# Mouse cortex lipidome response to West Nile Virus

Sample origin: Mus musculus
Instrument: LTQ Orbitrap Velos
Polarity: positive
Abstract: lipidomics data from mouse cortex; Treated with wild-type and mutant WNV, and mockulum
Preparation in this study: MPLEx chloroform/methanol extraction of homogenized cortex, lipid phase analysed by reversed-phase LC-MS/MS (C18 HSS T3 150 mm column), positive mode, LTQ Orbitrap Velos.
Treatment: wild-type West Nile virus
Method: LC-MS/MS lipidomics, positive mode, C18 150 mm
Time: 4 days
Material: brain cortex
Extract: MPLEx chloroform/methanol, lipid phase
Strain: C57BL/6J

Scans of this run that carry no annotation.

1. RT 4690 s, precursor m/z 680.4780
662.4811=999|663.4258=637|680.4794=525|624.4482=381|622.1800=131|608.4325=123|620.5599=119|649.9525=107|671.1556=98|595.3641=84|
568.3662=83|672.1189=78|537.4011=68|524.4681=66|623.5766=62|549.5406=60|598.0792=59|425.3796=52|573.1899=48|589.2061=43|
314.2753=42|293.1163=42

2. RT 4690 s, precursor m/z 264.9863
222.9764=999|223.9778=678|264.9868=470|224.9785=256|247.2416=87|95.0855=45|109.1010=45|135.1165=44|97.1013=42|221.9927=39|
121.1012=29|149.1328=29|111.1170=25|123.1170=23|111.0805=21|97.0648=21

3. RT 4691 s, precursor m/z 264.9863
247.2954=999|137.1201=143|205.1996=142|177.2135=131|207.2155=121|109.1298=115|248.1422=114|151.1732=101|219.1974=97|163.1955=92|
181.1394=85|209.0827=80|139.0763=68|206.1605=67|222.1386=52|97.0812=50|123.0706=44|182.1584=36|169.1693=36|149.0835=35|
153.0780=31|221.1465=31

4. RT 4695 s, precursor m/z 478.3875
460.4208=999|418.1324=396|461.4817=393|433.4452=261|442.4019=252|420.4687=220|390.3463=210|443.3612=184|417.0053=177|393.0313=120|
444.3140=114|425.2961=101|348.2317=92|469.1390=88|284.2490=87|222.1614=87|469.9706=86|458.6751=83|180.0693=80|445.8083=77|
221.0402=77|380.2375=75

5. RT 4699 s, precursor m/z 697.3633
680.3353=999|599.5822=737|323.3104=566|679.5332=307|577.5466=255|311.3166=254|340.0663=225|678.6124=172|637.2681=146|312.3068=121|
585.1714=106|653.9078=94|305.3329=82|660.8547=70|651.7017=60|687.9014=59|573.5234=58|640.6052=57|652.6308=57|638.6455=53|
675.9912=50|280.1595=45

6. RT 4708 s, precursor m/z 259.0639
213.0495=999|241.0886=959|231.2016=325|217.1148=296|242.0500=269|227.1847=239|199.1240=193|230.2671=155|90.0530=122|157.0956=111|
163.1861=103|168.2133=99|215.0793=96|175.2273=81|196.1196=76|175.9762=69|159.0564=68|99.0032=66|171.0611=62|133.0175=55|
181.1117=52|195.0704=52

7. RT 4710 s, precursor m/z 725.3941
627.4957=999|707.6627=436|351.2789=410|364.2518=308|708.5425=242|681.4944=185|706.7335=143|682.5543=140|339.9464=134|605.5095=129|
667.4377=119|665.4697=110|333.3658=86|365.3071=62|361.3038=53|638.6349=52|680.4210=50|651.5643=49|640.1947=49|386.4598=48|
649.3472=46|628.1459=45

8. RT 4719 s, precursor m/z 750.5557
390.2899=999|609.6292=774|732.6715=690|364.2236=539|365.2986=396|707.6030=360|731.9117=313|366.2144=284|733.6671=276|361.3358=275|
692.1862=209|715.6079=182|690.2506=181|386.1307=169|387.3152=160|663.6144=134|577.5659=95|664.8527=89|687.6975=85|652.6711=76|
393.2193=72|417.3708=70

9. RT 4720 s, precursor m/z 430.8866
320.8957=999|318.8831=494|208.8875=106|210.9437=57|311.3280=34

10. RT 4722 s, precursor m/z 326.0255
266.9890=999|266.0050=411|224.9783=388|223.9776=49|233.0362=27

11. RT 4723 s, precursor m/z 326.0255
265.9333=999|308.2572=333|267.0305=325|307.3102=178|309.2527=99|282.2304=45|289.2764=40|290.2528=38|154.1909=37|211.1775=32|
190.1247=29|281.1946=26|249.0892=24|180.0129=23|226.1956=22|178.0930=22

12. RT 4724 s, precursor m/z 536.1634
299.0610=999|281.0505=846|149.0445=540|415.0356=540|359.0278=164|344.9747=148|476.8686=135|221.0841=104|167.0548=103|341.0176=98|
503.1066=98|223.0629=78|417.8563=67|239.0939=48|326.9642=48|147.0655=45|297.0786=31|358.8442=27|225.0419=24|97.1008=23|
320.9188=22|302.9025=22

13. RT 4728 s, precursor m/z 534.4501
517.3743=999|516.3636=859|525.7498=408|474.3763=392|449.1618=337|475.2206=320|489.1667=203|476.3828=202|458.6753=135|490.2891=130|
450.1626=126|472.4230=105|357.3844=102|329.2743=99|501.4039=93|498.4107=93|435.1985=89|471.2586=88|307.0315=85|457.2767=80|
491.2565=79|439.2966=78

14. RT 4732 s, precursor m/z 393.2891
375.2859=999|333.2093=385|281.2171=286|335.1911=251|376.2284=221|311.2135=175|349.3988=132|239.2314=129|263.1292=125|305.2289=102|
331.2188=96|295.2868=96|291.1572=92|287.2928=88|280.1611=88|275.0956=86|149.8894=79|149.0608=69|279.2553=69|151.1410=67|
123.1152=67|319.2736=62

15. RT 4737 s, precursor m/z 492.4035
447.2765=999|474.3267=228|432.1503=75|475.2025=59|434.2872=52|411.1050=29|410.2809=25|418.4331=24|407.1004=23|270.1780=22|
450.1392=20

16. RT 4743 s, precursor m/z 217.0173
155.0400=999|157.0625=855|199.1319=842|172.9934=407|158.8058=222|175.0848=205|200.1621=203|189.1332=195|115.0287=103|147.1117=98|
157.9479=86|121.0649=73|129.1515=37|123.0374=27

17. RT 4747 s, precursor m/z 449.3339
431.3531=999|291.0924=462|290.1739=342|432.3480=293|389.2514=267|142.1286=250|347.3637=247|391.1454=206|309.2246=179|141.1399=170|
364.0030=160|403.4913=133|393.3461=133|361.2978=117|100.0908=70|143.1235=68|387.2863=67|415.3871=67|308.2326=66|339.2019=65|
413.2145=64|375.3959=62

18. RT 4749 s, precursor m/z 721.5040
661.3569=999|703.6086=704|704.4634=698|606.6316=687|580.5509=456|623.6487=376|636.2612=345|595.4337=332|411.3594=218|419.2653=202|
675.3777=183|573.8969=182|647.5441=182|702.6021=181|663.2520=168|184.0650=144|639.8562=142|532.4811=126|295.9365=123|616.6869=119|
629.5290=117|530.5068=117

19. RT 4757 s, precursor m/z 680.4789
662.4208=999|663.4677=515|624.4540=297|622.4090=93|620.5071=88|595.2656=87|598.4299=79|606.4670=75|568.3976=69|660.3760=68|
602.6033=67|617.4411=61|604.8341=57|618.5803=54|541.3806=54|623.7107=51|550.3890=50|644.5757=47|325.3908=46|431.3503=42|
450.2926=41|506.2678=38

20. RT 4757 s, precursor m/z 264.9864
222.9762=999|264.9864=800|223.9776=637|224.9782=231|247.2416=110|221.9922=48|97.1010=41|95.0855=38|109.1013=32|111.1167=30|
149.1321=29|135.1165=29|121.1010=26|123.1164=25|163.1476=21

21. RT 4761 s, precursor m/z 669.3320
652.3810=999|295.2709=845|651.5353=654|311.2458=422|283.2409=408|609.2936=362|650.6209=335|340.0288=329|312.3282=291|610.9078=286|
571.5555=215|499.3511=97|660.4210=96|235.2210=96|319.0465=92|581.2073=92|277.2492=87|199.1396=80|584.2873=77|351.2653=77|
594.5878=74|425.1859=73

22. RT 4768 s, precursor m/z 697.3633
599.5641=999|679.3514=623|680.3209=539|323.2841=427|311.2791=342|340.0393=217|577.6763=192|637.2908=177|669.4616=80|641.3869=78|
615.2749=72|639.2736=63|581.3193=58|597.4827=50|431.1978=48|661.5479=46|369.1286=44|477.2668=41|441.2261=39|651.4081=38|
385.1355=36|469.4439=33

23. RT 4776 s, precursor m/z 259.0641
241.2223=999|213.1656=955|217.0327=539|199.1260=413|242.1957=347|185.1479=305|227.2358=276|157.1000=268|175.1034=267|203.0277=218|
158.8236=203|114.1309=156|173.1050=147|173.8966=122|142.9306=112|201.0295=111|103.0235=111|192.0041=96|137.0015=88|178.9804=79|
149.1844=78|167.0888=77

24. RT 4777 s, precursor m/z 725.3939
627.5818=999|707.5470=477|708.4714=395|351.4311=387|681.5989=302|364.2729=251|706.6570=240|365.2913=216|666.7981=156|605.7397=128|
333.3281=118|665.5052=115|640.2927=109|682.7031=96|689.5809=88|680.7131=82|679.7616=68|361.2748=58|339.9076=50|609.4155=43|
664.4698=41|237.2828=40

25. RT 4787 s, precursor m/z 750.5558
390.3198=999|732.5383=993|609.5505=601|364.2993=429|707.6007=346|361.3164=325|652.6570=271|690.4260=267|733.5736=264|365.1975=264|
387.3104=252|366.3391=202|665.3308=182|386.3251=176|385.1986=176|715.4810=168|692.3774=151|705.5770=108|693.3964=104|714.5592=102|
706.8279=96|546.5178=90

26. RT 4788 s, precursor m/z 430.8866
320.8693=999|318.9114=443|208.8583=107|311.2468=60|210.9373=39|413.2863=32|343.0341=24|412.2928=24

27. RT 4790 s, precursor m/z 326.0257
266.9890=999|266.0050=411|224.9782=358|223.9777=50|233.0359=27|222.9935=25

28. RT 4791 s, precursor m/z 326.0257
265.9313=999|267.0533=356|308.2405=307|307.3146=194|309.1872=175|268.1713=125|280.2004=108|284.2098=97|282.2455=60|289.3129=44|
237.1739=43|228.2463=32|224.1810=32|250.1843=29|263.1247=28|212.1941=24|291.2834=24|174.1236=23|281.2101=21|158.1106=20

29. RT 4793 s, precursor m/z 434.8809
322.8821=999|324.9020=430|320.8961=347|210.9271=175|417.2893=158|416.3637=99|377.2194=51|399.2860=48|178.0154=35|379.1591=31|
161.9832=30|212.9145=28|323.8916=28|397.0069=25|418.4470=25|179.0969=24|376.2954=23|208.9342=23|353.2545=21|136.9689=21

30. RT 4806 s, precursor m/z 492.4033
447.2966=999|474.3907=262|492.3989=252|475.4004=124|432.3275=63|448.1671=60|433.5263=57|434.3560=49|407.0937=44|411.2941=31|
483.4173=27|457.1928=26|449.4264=24|404.2282=24|405.3669=23|325.2745=22

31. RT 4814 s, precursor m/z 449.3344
149.0220=999|150.0257=972|123.1169=837|286.7991=524|267.0085=490|150.1972=436|299.8145=426|354.1546=417|156.8155=416

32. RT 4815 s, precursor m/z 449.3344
449.3384=999|431.3111=831|389.3006=167|391.3243=141|291.2437=136|141.0692=134|290.1415=119|440.4037=104|142.1204=99|367.0893=98|
308.1969=91|432.2778=85|433.1725=81|390.2369=74|417.4074=63|392.2002=62|393.1936=60|317.3219=58|337.2570=57|289.2525=56|
285.0963=55|361.2650=55

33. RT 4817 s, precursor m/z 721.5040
703.5347=999|606.6208=711|661.4573=700|580.6051=555|633.4593=445|704.5498=372|660.7585=295|702.5702=289|551.2742=288|463.2582=267|
533.3955=251|588.7795=233|604.5297=215|635.4109=214|636.2815=210|369.1391=194|595.4429=185|685.4089=167|557.5472=166|605.3346=159|
636.9197=154|650.5997=146

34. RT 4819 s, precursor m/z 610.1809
355.0692=999|285.0089=329|221.0838=303|299.0608=198|149.0444=180|281.0501=144|283.2620=116|400.9836=110|239.0947=103|415.0361=72|
344.9758=60|266.9972=51|418.9952=48|167.0547=38|311.2944=24

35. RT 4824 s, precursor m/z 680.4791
662.4330=999|624.3865=434|663.5187=404|620.1032=305|622.0876=135|595.3220=127|606.3167=112|645.2443=112|623.3613=100|568.4682=94|
547.2227=90|592.3673=82|638.6929=79|594.4720=76|608.4662=72|544.3799=67|646.5360=66|552.3672=63|576.3170=62|374.0248=59|
617.5267=59|593.5107=54

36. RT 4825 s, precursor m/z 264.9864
222.9762=999|264.9865=838|223.9775=684|224.9782=220|247.2415=108|221.9923=52|95.0854=41|109.1011=37|135.1167=36|97.1010=34|
149.1325=34|247.9711=34|121.1010=29|123.1165=27|111.0802=26|111.1168=25|137.1321=22

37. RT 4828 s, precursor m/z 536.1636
299.0611=999|281.0506=971|415.0354=627|149.0446=595|344.9757=164|221.0837=151|359.0280=150|341.0168=137|167.0552=115|223.0627=111|
326.9651=67|503.1048=66|476.8662=63|417.8565=53|147.0657=47|239.0944=40|297.0824=27

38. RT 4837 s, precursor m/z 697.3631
599.4590=999|680.4413=557|323.3277=402|679.5452=265|311.2690=237|577.5527=157|340.0729=155|678.7003=124|305.2117=116|612.3656=110|
637.4362=103|312.2807=103|639.0363=80|636.7581=72|644.6373=62|650.3502=59|611.4945=49|532.9164=47|641.5164=47|537.3124=45|
559.0934=44|581.6270=40

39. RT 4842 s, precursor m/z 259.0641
241.1471=999|199.2321=699|217.1805=532|213.1419=345|231.1374=245|242.2030=220|240.1345=195|223.2343=163|203.1653=141|183.1243=133|
180.1127=122|167.1662=115|185.0913=114|227.1635=110|164.1728=108|153.1571=87|99.0885=87|156.9794=81|202.0934=73|198.0605=72|
151.1591=68|135.1192=67

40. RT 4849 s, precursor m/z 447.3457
289.1163=999|141.0508=649|307.1769=308|429.4724=183|99.0906=115|148.9077=49|373.3220=40|387.2533=23|167.0317=21

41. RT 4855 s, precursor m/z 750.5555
732.5306=999|609.5443=916|390.2433=790|733.5653=635|364.1772=574|707.5522=420|365.2876=370|361.3877=323|652.6005=292|705.7556=205|
387.4008=183|663.3766=182|690.5815=170|665.2780=164|715.5388=158|689.5509=153|692.3542=136|366.2116=134|651.7188=122|312.2335=118|
635.3985=114|508.3999=111

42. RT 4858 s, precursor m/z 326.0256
266.9890=999|266.0050=376|224.9782=367|223.9774=50|233.0356=33|222.9929=21

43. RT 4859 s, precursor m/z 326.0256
265.9368=999|267.0991=419|308.1390=378|309.2424=199|307.2596=132|290.2707=69|137.1683=52|238.1298=46|202.1635=41|270.2453=39|
248.2340=38|280.1086=37|254.1571=36|265.2680=33|225.2266=31|252.1489=31|241.0397=31|291.1376=30|226.0871=28|183.0079=27|
214.0778=27|268.2040=25

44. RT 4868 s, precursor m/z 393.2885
375.1994=999|332.9094=516|335.2021=208|357.3698=131|311.1513=129|235.1177=121|281.1138=117|149.9837=108|290.2890=104|280.1736=92|
376.3394=86|365.1619=85|305.1430=80|329.1217=73|239.1093=64|149.0100=62|151.0648=60|286.9672=58|261.0793=57|384.0679=56|
348.8613=56|251.1074=54

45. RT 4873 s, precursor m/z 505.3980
487.4435=999|423.0885=250|445.3840=235|447.2665=157|488.4007=145|478.2511=132|469.4275=127|391.1725=107|431.2120=97|461.2774=95|
283.1060=91|281.0463=88|417.2552=86|448.2205=80|420.9776=77|297.1473=69|427.2305=65|377.1783=64|446.4174=63|267.2301=62|
125.0490=60|345.1256=60

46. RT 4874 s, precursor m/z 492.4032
447.2975=999|474.3604=244|432.2406=127|475.3244=113|446.6685=51|270.2206=47|434.0701=42|456.9476=37|433.0803=36|307.1186=30|
416.2944=28|407.0347=27

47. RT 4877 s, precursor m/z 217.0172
199.0800=999|157.0474=638|173.0569=586|155.0755=417|161.1843=265|129.0802=199|157.9336=169|189.2313=150|175.0937=132|171.0704=120|
198.0414=103|187.1490=22

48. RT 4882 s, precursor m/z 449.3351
149.0226=999|150.0259=876|271.8832=583|433.6970=567|167.0616=516|97.1027=471

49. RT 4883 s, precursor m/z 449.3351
431.3524=999|290.2473=424|291.2646=356|389.1973=305|309.1976=301|142.1757=189|141.0891=187|289.2281=182|432.4036=177|391.2044=157|
361.3358=126|367.1592=122|387.3704=121|407.3348=103|363.9476=103|365.0537=98|430.2169=86|331.3461=82|343.2065=82|197.0983=80|
111.0462=72|403.3489=72

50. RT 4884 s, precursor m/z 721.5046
661.6173=999|704.5228=565|703.1234=564|606.6109=531|703.8109=428|580.4730=387|677.3899=325|589.0952=321|660.8843=312|694.8800=293|
675.2026=275|663.5641=274|636.0111=246|662.7905=240|640.7594=229|678.4659=222|548.7705=216|559.5203=212|685.6470=203|441.1342=197|
587.4949=192|633.5003=182

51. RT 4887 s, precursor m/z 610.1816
355.0692=999|285.0089=303|221.0836=296|299.0611=177|149.0446=171|281.0501=142|239.0941=137|283.2631=123|400.9841=115|415.0360=89|
418.9945=55|344.9753=54|266.9988=46|225.0420=30|268.9770=24

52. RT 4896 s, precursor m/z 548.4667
530.5943=999|475.3913=579|531.4506=505|264.2223=398|488.2975=346|305.1569=274|539.8565=258|306.1508=249|489.2667=208|529.9678=153|
490.5287=136|474.1565=134|462.9908=122|418.2187=117|540.4750=107|461.1730=102|341.3524=93|518.5344=87|504.1255=80|513.2377=70|
510.3751=66|532.4594=66

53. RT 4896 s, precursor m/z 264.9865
222.9762=999|223.9775=679|264.9864=663|224.9782=241|247.2419=89|95.0854=48|109.1010=39|135.1165=37|221.9923=36|97.1011=32|
121.1009=28|149.1321=28|123.1166=27|111.1166=25

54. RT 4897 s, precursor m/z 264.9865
247.1921=999|137.1209=144|204.9973=127|219.2262=85|163.1167=81|229.1129=68|177.0226=64|248.1046=63|149.1885=49|207.1462=47|
246.1582=43|135.0497=39|237.1990=37|208.1530=35|109.0860=34|181.1186=30|97.1127=29|209.1610=29|223.0797=27|221.0082=25|
153.1472=22|195.1312=22

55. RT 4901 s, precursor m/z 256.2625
238.1523=999|239.0903=520|214.0997=369|196.1072=332|228.1556=211|198.1194=152|168.1302=139|220.2169=133|181.2218=85|139.1219=84|
169.1602=78|185.2259=75|137.0496=73|180.1562=70|112.0271=64|210.8107=63|176.1548=62|154.1069=57|197.1397=54|164.9663=51|
156.1444=49|221.1548=42

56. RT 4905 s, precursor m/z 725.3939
627.5514=999|351.3833=254|707.5458=219|708.4688=197|681.5165=135|364.3356=132|682.7493=118|706.6049=115|333.3795=94|626.5042=91|
665.4795=86|339.9460=85|666.4594=83|605.6745=62|365.3283=61|640.2108=60|679.4717=56|618.9604=45|643.3372=43|637.4296=43|
448.7916=43|680.4818=41

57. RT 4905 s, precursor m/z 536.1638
299.0611=999|281.0506=944|149.0446=739|415.0358=519|344.9759=235|359.0279=189|221.0839=151|341.0161=140|223.0626=123|167.0549=109|
326.9659=57|476.8708=57|147.0654=54|239.0958=52|417.8580=44|503.1098=34|355.0688=34|225.0432=31|496.8849=22|358.8462=21|
161.1500=20

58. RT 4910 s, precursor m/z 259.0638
241.2075=999|185.0836=304|156.9768=291|213.0402=264|231.1421=247|230.2185=224|217.0520=222|241.9771=215|199.0829=213|215.1050=171|
200.0548=162|187.1361=142|175.1064=99|227.1133=84|167.9264=67|203.0320=67|171.1705=64|211.2484=59|224.0657=57|135.0961=57|
111.9620=54|229.1217=53

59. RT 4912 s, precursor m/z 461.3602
443.2542=999|289.2080=340|401.1534=305|376.0860=303|255.1475=287|303.1800=230|403.2211=202|373.3489=166|321.3062=159|444.2162=151|
387.1499=142|445.3325=141|306.7941=123|405.2480=115|99.1348=110|402.3480=109|269.1433=103|329.2569=88|343.1655=85|384.2646=75|
335.3192=71|267.3249=71

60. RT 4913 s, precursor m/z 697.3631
599.5969=999|311.2557=409|680.3270=297|323.3895=287|679.4197=199|577.6354=171|678.6701=132|639.2058=103|637.3923=81|612.0051=79|
661.4039=74|623.3244=73|305.3356=72|641.4023=63|340.0412=60|636.6718=52|507.3775=43|513.3408=37|610.5922=34|327.3147=34|
567.3223=33|441.3505=32
